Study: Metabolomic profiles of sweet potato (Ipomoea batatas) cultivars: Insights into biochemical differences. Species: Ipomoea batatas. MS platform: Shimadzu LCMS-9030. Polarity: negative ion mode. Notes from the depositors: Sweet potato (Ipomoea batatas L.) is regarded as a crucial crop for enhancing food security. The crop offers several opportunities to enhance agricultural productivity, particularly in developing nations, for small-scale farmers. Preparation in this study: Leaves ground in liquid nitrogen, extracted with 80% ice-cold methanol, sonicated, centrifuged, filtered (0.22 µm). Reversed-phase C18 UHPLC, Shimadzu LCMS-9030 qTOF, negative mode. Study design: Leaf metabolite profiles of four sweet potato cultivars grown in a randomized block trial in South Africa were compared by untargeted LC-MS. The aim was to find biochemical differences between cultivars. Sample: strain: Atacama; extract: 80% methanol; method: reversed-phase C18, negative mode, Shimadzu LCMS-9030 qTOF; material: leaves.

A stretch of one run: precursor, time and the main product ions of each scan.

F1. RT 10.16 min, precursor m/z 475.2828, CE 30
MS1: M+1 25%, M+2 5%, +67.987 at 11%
m/z (Th)	307.265	423.699
Abundance	999	22

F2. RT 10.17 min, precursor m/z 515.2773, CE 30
m/z (Th)	173.045	179.036	347.259
Abundance	153	126	999

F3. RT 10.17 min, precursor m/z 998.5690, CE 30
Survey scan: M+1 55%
m/z (Th)	572.146
Abundance	999

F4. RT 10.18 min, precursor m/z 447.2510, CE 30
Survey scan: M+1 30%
m/z (Th)	279.233
Abundance	999

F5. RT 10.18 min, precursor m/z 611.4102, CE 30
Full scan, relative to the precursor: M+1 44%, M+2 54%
m/z (Th)	112.151
Abundance	999

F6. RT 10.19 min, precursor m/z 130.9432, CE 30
m/z (Th)	100.932
Abundance	999

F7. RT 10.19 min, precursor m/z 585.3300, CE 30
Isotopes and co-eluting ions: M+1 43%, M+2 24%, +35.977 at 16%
m/z (Th)	143.054	159.085	281.249
Abundance	50	999	77

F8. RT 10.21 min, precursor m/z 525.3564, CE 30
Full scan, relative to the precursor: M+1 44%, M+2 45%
m/z (Th)	227.979
Abundance	999

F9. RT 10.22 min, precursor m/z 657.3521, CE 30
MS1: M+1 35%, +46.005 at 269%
m/z (Th)	277.217
Abundance	999

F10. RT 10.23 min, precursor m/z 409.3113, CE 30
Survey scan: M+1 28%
m/z (Th)	256.923	409.312
Abundance	49	999

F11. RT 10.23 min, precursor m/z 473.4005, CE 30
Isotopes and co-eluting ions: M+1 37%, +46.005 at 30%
m/z (Th)	473.283	473.400
Abundance	999	328

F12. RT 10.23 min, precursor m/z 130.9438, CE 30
m/z (Th)	100.934
Abundance	999

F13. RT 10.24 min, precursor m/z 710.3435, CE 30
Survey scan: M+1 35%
m/z (Th)	193.050	194.054	348.273	349.277	350.279
Abundance	999	342	290	571	790

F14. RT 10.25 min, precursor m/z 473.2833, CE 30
m/z (Th)	473.285	473.399
Abundance	999	470

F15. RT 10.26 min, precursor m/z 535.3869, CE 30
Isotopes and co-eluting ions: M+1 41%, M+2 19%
m/z (Th)	489.381
Abundance	999

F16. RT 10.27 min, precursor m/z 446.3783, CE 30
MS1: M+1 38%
m/z (Th)	163.076	446.378
Abundance	141	999

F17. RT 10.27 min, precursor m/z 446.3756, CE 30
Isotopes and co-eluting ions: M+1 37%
m/z (Th)	163.077	303.690	446.378
Abundance	125	27	999

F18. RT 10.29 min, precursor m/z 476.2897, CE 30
m/z (Th)	307.263	308.266
Abundance	190	999

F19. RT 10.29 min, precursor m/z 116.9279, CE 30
m/z (Th)	100.925
Abundance	999

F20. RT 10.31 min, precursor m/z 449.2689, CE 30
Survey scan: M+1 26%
m/z (Th)	281.248
Abundance	999

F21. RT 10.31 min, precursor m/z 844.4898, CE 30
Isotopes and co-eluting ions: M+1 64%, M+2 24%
m/z (Th)	100.933	130.944	657.349
Abundance	365	999	175

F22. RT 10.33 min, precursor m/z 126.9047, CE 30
m/z (Th)	126.905
Abundance	999

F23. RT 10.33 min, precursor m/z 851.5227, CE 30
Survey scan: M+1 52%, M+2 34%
m/z (Th)	833.513	851.519
Abundance	788	999

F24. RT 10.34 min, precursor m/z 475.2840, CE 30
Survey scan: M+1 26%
m/z (Th)	307.265
Abundance	999

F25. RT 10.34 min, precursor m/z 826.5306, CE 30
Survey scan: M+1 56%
m/z (Th)	112.986
Abundance	999

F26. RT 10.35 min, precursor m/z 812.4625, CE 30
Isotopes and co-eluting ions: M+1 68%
m/z (Th)	776.432
Abundance	999

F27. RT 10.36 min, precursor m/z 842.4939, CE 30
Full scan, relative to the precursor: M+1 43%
m/z (Th)	128.950
Abundance	999

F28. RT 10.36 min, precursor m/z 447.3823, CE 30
m/z (Th)	163.078	279.232	447.382
Abundance	212	720	999

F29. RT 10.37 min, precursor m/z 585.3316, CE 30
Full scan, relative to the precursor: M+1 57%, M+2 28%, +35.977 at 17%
m/z (Th)	143.051	159.084
Abundance	80	999

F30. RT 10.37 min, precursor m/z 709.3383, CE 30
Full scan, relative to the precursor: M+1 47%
m/z (Th)	193.051	347.261	349.275	517.292
Abundance	322	634	999	474

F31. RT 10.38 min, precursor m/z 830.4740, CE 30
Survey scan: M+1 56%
m/z (Th)	116.929
Abundance	999

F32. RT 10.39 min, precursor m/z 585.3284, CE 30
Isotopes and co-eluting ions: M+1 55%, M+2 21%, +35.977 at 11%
m/z (Th)	143.053	159.084
Abundance	111	999

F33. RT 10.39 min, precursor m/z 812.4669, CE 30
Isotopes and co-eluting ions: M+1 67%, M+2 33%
m/z (Th)	116.927	776.443	808.652	812.466
Abundance	473	999	284	553

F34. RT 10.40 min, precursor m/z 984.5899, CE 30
m/z (Th)	277.217	278.221	397.136	398.139	399.140
Abundance	665	980	780	492	999

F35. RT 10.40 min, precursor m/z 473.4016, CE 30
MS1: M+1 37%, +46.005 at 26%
m/z (Th)	473.295	473.400
Abundance	479	999

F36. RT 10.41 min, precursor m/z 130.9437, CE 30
m/z (Th)	100.934
Abundance	999

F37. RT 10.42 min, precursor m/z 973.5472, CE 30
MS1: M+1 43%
m/z (Th)	973.552
Abundance	999

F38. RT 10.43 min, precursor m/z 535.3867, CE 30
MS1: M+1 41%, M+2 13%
m/z (Th)	489.382
Abundance	999

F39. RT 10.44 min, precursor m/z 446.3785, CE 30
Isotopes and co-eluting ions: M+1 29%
m/z (Th)	163.077	446.378
Abundance	254	999

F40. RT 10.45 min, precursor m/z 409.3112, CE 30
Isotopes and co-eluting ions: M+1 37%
m/z (Th)	335.586	409.311
Abundance	52	999

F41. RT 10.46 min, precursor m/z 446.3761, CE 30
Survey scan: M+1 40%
m/z (Th)	163.076	446.379
Abundance	380	999

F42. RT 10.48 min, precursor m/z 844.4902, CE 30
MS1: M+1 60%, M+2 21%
m/z (Th)	100.933	130.944
Abundance	397	999

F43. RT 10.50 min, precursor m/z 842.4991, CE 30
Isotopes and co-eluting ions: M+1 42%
m/z (Th)	100.933	128.949	198.534	531.914
Abundance	233	999	106	81

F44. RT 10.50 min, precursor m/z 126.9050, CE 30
m/z (Th)	126.905
Abundance	999

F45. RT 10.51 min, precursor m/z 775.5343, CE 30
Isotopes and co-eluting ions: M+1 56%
m/z (Th)	493.205
Abundance	999

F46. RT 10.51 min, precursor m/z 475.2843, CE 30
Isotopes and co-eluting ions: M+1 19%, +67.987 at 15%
m/z (Th)	143.777	307.265
Abundance	44	999

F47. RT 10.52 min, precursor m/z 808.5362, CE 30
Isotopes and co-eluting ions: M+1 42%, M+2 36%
m/z (Th)	712.539
Abundance	999

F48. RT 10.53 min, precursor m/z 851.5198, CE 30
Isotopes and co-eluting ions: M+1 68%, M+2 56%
m/z (Th)	833.516	851.523
Abundance	439	999

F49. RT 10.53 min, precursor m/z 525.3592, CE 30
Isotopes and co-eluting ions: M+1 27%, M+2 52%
m/z (Th)	504.908
Abundance	999

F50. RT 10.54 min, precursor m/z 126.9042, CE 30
m/z (Th)	126.904
Abundance	999

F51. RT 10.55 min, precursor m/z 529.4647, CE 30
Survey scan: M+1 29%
m/z (Th)	529.464
Abundance	999

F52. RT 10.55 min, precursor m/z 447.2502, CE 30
m/z (Th)	279.234
Abundance	999

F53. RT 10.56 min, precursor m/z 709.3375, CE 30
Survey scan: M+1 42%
m/z (Th)	193.050	349.275	515.281
Abundance	786	999	287

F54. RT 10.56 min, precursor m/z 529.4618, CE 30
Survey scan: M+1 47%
m/z (Th)	529.464
Abundance	999

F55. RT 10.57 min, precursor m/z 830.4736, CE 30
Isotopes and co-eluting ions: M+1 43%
m/z (Th)	116.927
Abundance	999

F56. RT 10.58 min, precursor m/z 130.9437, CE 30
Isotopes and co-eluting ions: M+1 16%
m/z (Th)	100.933
Abundance	999

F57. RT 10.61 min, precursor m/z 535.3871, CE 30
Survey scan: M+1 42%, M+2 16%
m/z (Th)	489.382
Abundance	999

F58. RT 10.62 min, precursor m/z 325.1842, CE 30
m/z (Th)	183.011	325.184
Abundance	896	999

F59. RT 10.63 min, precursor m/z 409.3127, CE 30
m/z (Th)	409.312
Abundance	999

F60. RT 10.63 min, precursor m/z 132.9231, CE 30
m/z (Th)	100.931
Abundance	999

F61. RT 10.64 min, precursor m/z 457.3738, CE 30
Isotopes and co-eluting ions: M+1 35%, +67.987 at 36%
m/z (Th)	313.258	331.263	367.306	385.315	452.821	457.373
Abundance	133	27	57	999	23	291

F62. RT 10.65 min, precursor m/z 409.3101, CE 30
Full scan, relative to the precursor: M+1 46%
m/z (Th)	409.311
Abundance	999

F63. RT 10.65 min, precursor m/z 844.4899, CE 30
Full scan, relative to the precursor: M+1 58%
m/z (Th)	100.933	130.944	489.299
Abundance	516	999	37

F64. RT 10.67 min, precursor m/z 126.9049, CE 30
m/z (Th)	126.905
Abundance	999

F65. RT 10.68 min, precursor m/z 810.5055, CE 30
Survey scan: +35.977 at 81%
m/z (Th)	368.812
Abundance	999

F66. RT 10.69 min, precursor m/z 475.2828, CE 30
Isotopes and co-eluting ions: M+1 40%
m/z (Th)	307.265	377.500
Abundance	999	108

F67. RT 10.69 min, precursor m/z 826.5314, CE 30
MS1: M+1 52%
m/z (Th)	112.985
Abundance	999

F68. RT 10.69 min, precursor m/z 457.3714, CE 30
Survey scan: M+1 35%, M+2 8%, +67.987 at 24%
m/z (Th)	295.248	313.257	367.303	385.315	457.374
Abundance	34	115	74	999	453

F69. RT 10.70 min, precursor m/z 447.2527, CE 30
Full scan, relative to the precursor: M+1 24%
m/z (Th)	143.162	279.233
Abundance	80	999

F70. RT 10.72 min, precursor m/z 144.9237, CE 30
m/z (Th)	100.933
Abundance	999

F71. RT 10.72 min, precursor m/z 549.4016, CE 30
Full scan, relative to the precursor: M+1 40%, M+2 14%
m/z (Th)	503.400
Abundance	999

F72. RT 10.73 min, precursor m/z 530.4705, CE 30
m/z (Th)	530.468
Abundance	999

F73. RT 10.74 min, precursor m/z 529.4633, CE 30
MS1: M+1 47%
m/z (Th)	529.462
Abundance	999

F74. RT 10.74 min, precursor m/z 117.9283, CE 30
m/z (Th)	100.925
Abundance	999

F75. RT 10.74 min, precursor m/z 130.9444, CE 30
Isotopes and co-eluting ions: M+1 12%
m/z (Th)	100.934
Abundance	999

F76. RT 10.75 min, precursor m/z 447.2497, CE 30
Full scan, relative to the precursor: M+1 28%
m/z (Th)	279.232	425.945
Abundance	999	76

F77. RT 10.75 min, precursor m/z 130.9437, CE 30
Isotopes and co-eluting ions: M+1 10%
m/z (Th)	100.934
Abundance	999

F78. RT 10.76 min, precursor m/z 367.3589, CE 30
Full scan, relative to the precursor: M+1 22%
m/z (Th)	367.359
Abundance	999

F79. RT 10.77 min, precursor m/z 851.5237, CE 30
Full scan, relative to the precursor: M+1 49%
m/z (Th)	833.506	851.529
Abundance	999	818

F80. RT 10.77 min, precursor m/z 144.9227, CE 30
m/z (Th)	100.933
Abundance	999

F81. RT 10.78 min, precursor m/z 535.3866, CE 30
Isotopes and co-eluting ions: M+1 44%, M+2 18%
m/z (Th)	489.380
Abundance	999

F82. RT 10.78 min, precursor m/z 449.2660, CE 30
m/z (Th)	281.249
Abundance	999

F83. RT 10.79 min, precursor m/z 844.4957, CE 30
m/z (Th)	130.943
Abundance	999

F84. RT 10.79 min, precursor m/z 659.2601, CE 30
m/z (Th)	171.007
Abundance	999

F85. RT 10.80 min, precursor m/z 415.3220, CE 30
m/z (Th)	145.028	415.322
Abundance	297	999

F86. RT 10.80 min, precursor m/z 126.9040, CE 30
m/z (Th)	126.904
Abundance	999

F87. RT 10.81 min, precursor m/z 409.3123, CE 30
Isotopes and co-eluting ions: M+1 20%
m/z (Th)	409.311
Abundance	999

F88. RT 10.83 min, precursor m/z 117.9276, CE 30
m/z (Th)	100.927
Abundance	999

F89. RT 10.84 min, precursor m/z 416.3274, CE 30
m/z (Th)	145.030	416.326
Abundance	306	999

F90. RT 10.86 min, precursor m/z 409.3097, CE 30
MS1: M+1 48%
m/z (Th)	293.997	409.312
Abundance	37	999

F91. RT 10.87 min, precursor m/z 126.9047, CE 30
m/z (Th)	126.904
Abundance	999
